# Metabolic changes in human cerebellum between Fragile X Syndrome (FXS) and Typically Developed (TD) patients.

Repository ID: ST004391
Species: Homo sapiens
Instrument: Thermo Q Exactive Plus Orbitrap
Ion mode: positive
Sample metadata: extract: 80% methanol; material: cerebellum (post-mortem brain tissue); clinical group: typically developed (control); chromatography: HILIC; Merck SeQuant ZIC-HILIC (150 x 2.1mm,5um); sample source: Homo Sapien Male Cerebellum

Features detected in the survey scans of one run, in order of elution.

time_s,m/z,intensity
309,188.129,1.0e5
309,124.087,1.0e5
309,210.135,5.8e4
309,127.123,4.6e4
310,200.128,3.2e5
310,183.101,3.2e5
310,94.040,1.6e5
310,175.999,1.0e5
310,129.139,9.4e4
310,269.211,9.2e4
310,83.086,5.9e4
310,112.095,5.1e4
312,283.140,3.1e5
312,311.040,3.0e5
312,89.108,2.6e5
312,225.146,1.4e5
312,130.123,9.6e4
312,154.072,7.0e4
313,181.010,2.1e5
313,370.115,7.6e4
313,684.202,5.1e4
314,178.086,1.0e5
314,258.953,7.6e4
314,269.059,6.7e4
314,120.066,4.4e4
316,307.151,5.4e4
316,105.074,3.8e4
316,260.160,3.2e4
317,258.120,2.1e5
317,341.157,5.4e4
317,73.085,5.2e4
317,169.134,4.7e4
317,95.086,4.0e4
317,156.007,3.8e4
317,256.148,3.7e4
317,125.082,3.1e4
319,209.092,1.3e5
319,240.109,1.1e5
319,115.954,3.9e4
320,132.052,7.9e4
320,370.233,6.9e4
320,372.186,5.1e4
320,141.983,4.6e4
320,369.428,4.2e4
320,153.091,3.1e4
320,278.248,3.1e4
322,173.129,3.3e5
322,185.048,1.5e5
322,321.112,1.2e5
322,290.171,5.6e4
322,502.410,5.3e4
322,334.002,5.0e4
322,202.108,4.8e4
322,145.097,3.9e4
322,274.067,3.7e4
323,133.099,2.4e5
323,140.986,1.9e5
323,174.076,1.9e5
323,268.127,1.7e5
323,341.098,1.5e5
323,450.211,1.3e5
323,271.072,8.0e4
323,212.105,6.8e4
323,193.095,6.2e4
323,514.312,5.7e4
323,114.980,4.5e4
323,186.222,4.0e4
323,304.175,3.5e4
323,168.102,3.2e4
323,126.103,2.3e4
324,176.066,1.1e5
324,284.101,8.2e4
324,221.092,7.2e4
324,550.628,7.0e4
324,259.104,4.9e4
324,150.991,4.7e4
324,229.048,4.2e4
324,217.118,3.5e4
324,237.164,3.4e4
324,264.085,3.1e4
326,343.093,7.4e4
326,533.387,6.5e4
326,430.389,4.7e4
326,122.078,4.2e4
326,328.096,3.7e4
326,176.092,3.6e4
326,663.453,3.1e4
326,269.124,3.1e4
326,206.102,3.0e4
326,206.067,3.0e4
326,227.101,2.5e4
327,243.170,1.1e5
327,124.087,8.8e4
327,212.087,7.7e4
327,358.233,6.8e4
327,122.077,5.9e4
327,203.049,3.7e4
329,204.112,2.1e5
329,212.085,9.5e4
329,136.076,6.3e4
